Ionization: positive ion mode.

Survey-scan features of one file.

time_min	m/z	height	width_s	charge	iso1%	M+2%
17.50	492.427	1.3e2	6	-	-	-
17.50	637.586	1.2e2	5	-	-	-
17.50	629.532	1.1e2	6	-	-	-
17.50	569.451	9.1e1	7	-	-	-
17.50	616.447	8.6e1	6	-	-	-
17.50	489.324	8.1e1	3	-	-	-
17.50	555.429	7.8e1	7	-	-	-
17.50	617.442	7.6e1	10	-	-	-
17.50	474.380	7.6e1	13	-	-	-
17.50	860.645	5.2e1	3	-	-	-
17.50	519.432	1.2e2	7	-	-	-
17.50	597.585	7.3e1	10	-	-	-
17.50	705.660	5.5e1	4	-	-	-
17.51	610.507	1.3e2	6	-	-	-
17.51	473.354	1.1e2	3	-	-	-
17.51	668.573	1.0e2	5	-	-	-
17.51	436.375	7.3e1	11	-	-	-
17.51	406.324	4.4e1	5	-	-	-
17.52	523.475	1.4e2	8	-	-	-
17.52	571.452	1.4e2	4	-	-	-
17.52	664.630	1.2e2	8	-	-	-
17.52	421.334	8.8e1	8	-	-	-
17.52	659.504	7.9e1	5	-	-	-
17.52	679.631	7.9e1	7	-	-	-
17.52	611.498	7.7e1	5	-	-	-
17.52	790.572	5.5e1	5	-	-	-
17.52	906.223	5.3e1	14	-	-	-
17.53	660.614	1.4e2	11	-	-	-
17.53	512.400	1.3e2	10	-	-	-
17.53	561.485	1.2e2	8	-	-	-
17.53	635.591	1.2e2	6	-	-	-
17.53	514.413	9.6e1	12	-	-	-
17.53	617.551	9.0e1	11	-	-	-
17.53	462.387	8.6e1	8	-	-	-
17.53	713.587	8.0e1	5	-	-	-
17.53	904.681	5.5e1	7	-	-	-
17.53	660.465	5.5e1	5	-	-	-
17.54	464.402	1.5e2	19	-	-	-
17.54	615.500	1.4e2	4	-	-	-
17.54	531.432	1.3e2	4	-	-	-
17.54	540.529	1.3e2	6	-	-	-
17.54	438.371	1.3e2	5	-	-	-
17.54	674.609	1.2e2	7	-	-	-
17.54	465.398	1.2e2	16	-	-	-
17.54	447.354	1.1e2	6	-	-	-
17.54	493.427	1.1e2	5	-	-	-
17.54	500.396	6.9e1	6	-	-	-
17.54	583.582	6.4e1	7	-	-	-
17.54	675.636	6.3e1	3	-	-	-
17.54	659.604	6.2e1	4	-	-	-
17.54	291.247	5.0e1	8	-	-	-
17.54	511.384	4.8e1	8	-	-	-
17.54	392.298	4.5e1	13	-	-	-
17.55	702.523	1.3e2	19	-	-	-
17.55	492.433	1.3e2	22	-	-	-
17.55	603.531	1.2e2	5	-	-	-
17.55	676.632	1.2e2	6	-	-	-
17.55	692.666	8.6e1	6	-	-	-
17.55	380.319	8.6e1	13	-	-	-
17.55	746.538	8.2e1	3	-	-	-
17.55	800.619	6.3e1	4	-	-	-
17.55	752.654	5.1e1	6	-	-	-
17.55	761.552	4.9e1	8	-	-	-
17.55	478.423	1.5e2	7	-	-	-
17.55	624.608	1.5e2	9	-	-	-
17.55	549.482	1.4e2	8	-	-	-
17.55	567.529	1.2e2	3	-	-	-
17.55	664.645	1.2e2	5	-	-	-
17.55	609.585	1.2e2	10	-	-	-
17.55	490.413	1.1e2	14	-	-	-
17.55	672.598	1.0e2	6	-	-	-
17.55	688.636	9.9e1	11	-	-	-
17.55	525.495	8.9e1	9	-	-	-
17.55	425.362	8.4e1	13	-	-	-
17.55	394.328	6.9e1	8	-	-	-
17.55	412.378	4.9e1	3	-	-	-
17.55	612.164	4.5e1	8	-	-	-
17.56	485.374	1.4e2	14	1	48	-
17.56	633.569	1.4e2	3	-	-	-
17.56	631.567	9.6e1	4	-	-	-
17.56	599.487	9.4e1	5	-	-	-
17.56	582.470	6.8e1	4	-	-	-
17.56	747.545	6.4e1	10	-	-	-
17.56	426.386	5.6e1	8	-	-	-
17.56	367.312	5.3e1	5	-	-	-
17.56	584.591	5.2e1	4	-	-	-
17.57	535.475	1.4e2	12	-	-	-
17.57	478.415	1.3e2	54	-	-	-
17.57	479.418	1.1e2	7	-	-	-
17.57	703.529	9.9e1	7	-	-	-
17.57	437.366	7.9e1	8	-	-	-
17.57	423.343	7.7e1	6	-	-	-
17.57	610.162	6.2e1	13	-	-	-
17.57	527.522	4.7e1	8	-	-	-
17.57	457.330	4.2e1	3	-	-	-
17.58	642.552	1.5e2	10	-	-	-
17.58	721.545	9.8e1	4	-	-	-
17.58	488.395	8.2e1	11	-	-	-
17.58	687.601	7.8e1	6	-	-	-
17.58	624.505	5.3e1	2	-	-	-
17.58	381.311	4.9e1	9	-	-	-
17.58	872.691	4.7e1	7	-	-	-
17.59	532.455	1.3e2	3	-	-	-
17.59	658.595	1.2e2	11	-	-	-
17.59	102.089	8.2e1	39	-	-	-
17.59	663.614	7.7e1	3	-	-	-
17.59	704.664	6.6e1	4	-	-	-
17.59	483.445	6.6e1	10	-	-	-
17.59	768.665	5.8e1	8	-	-	-
17.59	523.841	5.3e1	12	-	-	-
17.59	787.616	4.9e1	4	-	-	-
17.59	738.649	4.9e1	4	-	-	-
17.60	701.558	9.6e1	6	-	-	-
17.60	647.603	8.4e1	5	-	-	-
17.60	898.743	5.9e1	7	-	-	-
17.60	734.708	4.7e1	4	-	-	-
17.61	621.575	1.3e2	4	-	-	-
17.61	415.292	1.0e2	12	-	-	-
17.61	422.355	7.6e1	12	-	-	-
17.61	749.513	5.6e1	5	-	-	-
17.61	459.332	1.2e2	21	-	-	-
17.61	217.101	1.2e2	44	-	-	-
17.61	781.160	1.0e2	3	-	-	-
17.61	371.269	9.0e1	6	-	-	-
17.61	666.633	8.6e1	3	-	-	-
17.61	746.548	7.8e1	4	-	-	-
17.61	561.384	6.3e1	6	-	-	-
17.61	554.443	6.0e1	4	-	-	-
17.61	790.547	4.0e1	3	-	-	-
17.62	443.318	1.2e2	8	-	-	-
17.62	791.216	8.9e1	4	1	69	-
17.62	663.448	8.1e1	4	-	-	-
17.62	704.678	7.4e1	3	-	-	-
17.62	751.490	6.3e1	6	-	-	-
17.62	675.623	5.9e1	4	-	-	-
17.62	338.336	5.6e1	7	-	-	-
17.62	667.646	5.1e1	5	-	-	-
17.62	903.701	4.3e1	4	-	-	-
17.63	489.328	1.3e2	4	-	-	-
17.63	473.349	1.2e2	5	-	-	-
17.63	790.222	9.9e1	3	-	-	-
17.63	575.511	9.7e1	3	-	-	-
17.63	733.531	8.1e1	7	-	-	-
17.63	675.498	8.0e1	8	-	-	-
17.63	385.284	7.5e1	7	-	-	-
17.63	577.375	7.1e1	4	-	-	-
17.63	751.501	6.2e1	5	-	-	-
17.63	904.695	5.2e1	4	-	-	-
17.63	413.261	4.7e1	3	-	-	-
17.64	313.229	1.2e2	19	-	-	-
17.64	596.490	9.4e1	4	-	-	-
17.64	540.422	8.7e1	11	-	-	-
17.64	708.675	6.3e1	4	-	-	-
17.64	368.301	5.1e1	11	-	-	-
17.64	432.338	4.3e1	5	-	-	-
17.65	506.449	1.3e2	7	-	-	-
17.65	429.306	1.3e2	17	-	-	-
17.65	533.345	1.2e2	10	-	-	-
17.65	443.324	1.1e2	22	-	-	-
17.65	631.483	6.5e1	4	-	-	-
17.65	532.351	6.5e1	8	-	-	-
17.66	663.629	7.7e1	3	-	-	-
17.66	581.454	7.3e1	5	-	-	-
17.66	448.366	7.1e1	9	-	-	-
17.66	442.414	5.5e1	9	-	-	-
17.66	555.549	5.4e1	9	-	-	-
17.66	359.230	5.0e1	4	-	-	-
17.66	549.328	4.5e1	4	-	-	-
17.66	563.498	1.4e2	4	-	-	-
17.66	558.468	1.3e2	8	-	-	-
17.66	598.497	1.3e2	10	-	-	-
17.66	466.416	1.2e2	4	-	-	-
17.66	714.605	1.1e2	5	-	-	-
17.66	726.613	9.0e1	10	-	-	-
17.66	539.421	6.2e1	5	-	-	-
17.66	706.691	5.7e1	4	-	-	-
17.66	381.317	4.8e1	2	-	-	-
17.66	426.384	4.7e1	4	-	-	-
17.66	722.463	3.9e1	3	-	-	-
17.67	670.570	1.3e2	10	-	-	-
17.67	688.638	9.1e1	3	-	-	-
17.67	635.403	5.2e1	3	-	-	-
17.68	568.557	1.4e2	8	-	-	-
17.68	605.545	1.3e2	3	-	-	-
17.68	654.565	1.2e2	8	-	-	-
17.68	672.603	1.1e2	5	-	-	-
17.68	512.496	1.0e2	23	-	-	-
17.68	652.641	9.5e1	9	-	-	-
17.68	371.276	8.9e1	3	-	-	-
17.68	702.650	7.8e1	12	-	-	-
17.68	651.639	6.4e1	4	-	-	-
17.68	665.647	5.2e1	4	-	-	-
17.68	720.705	4.9e1	4	-	-	-
17.68	457.329	4.9e1	5	-	-	-
17.69	596.588	1.4e2	14	-	-	-
17.69	273.163	1.3e2	22	-	-	-
17.69	465.393	1.3e2	7	-	-	-
17.69	595.477	1.0e2	11	-	-	-
17.69	703.524	9.9e1	7	-	-	-
17.69	511.477	9.6e1	16	-	-	-
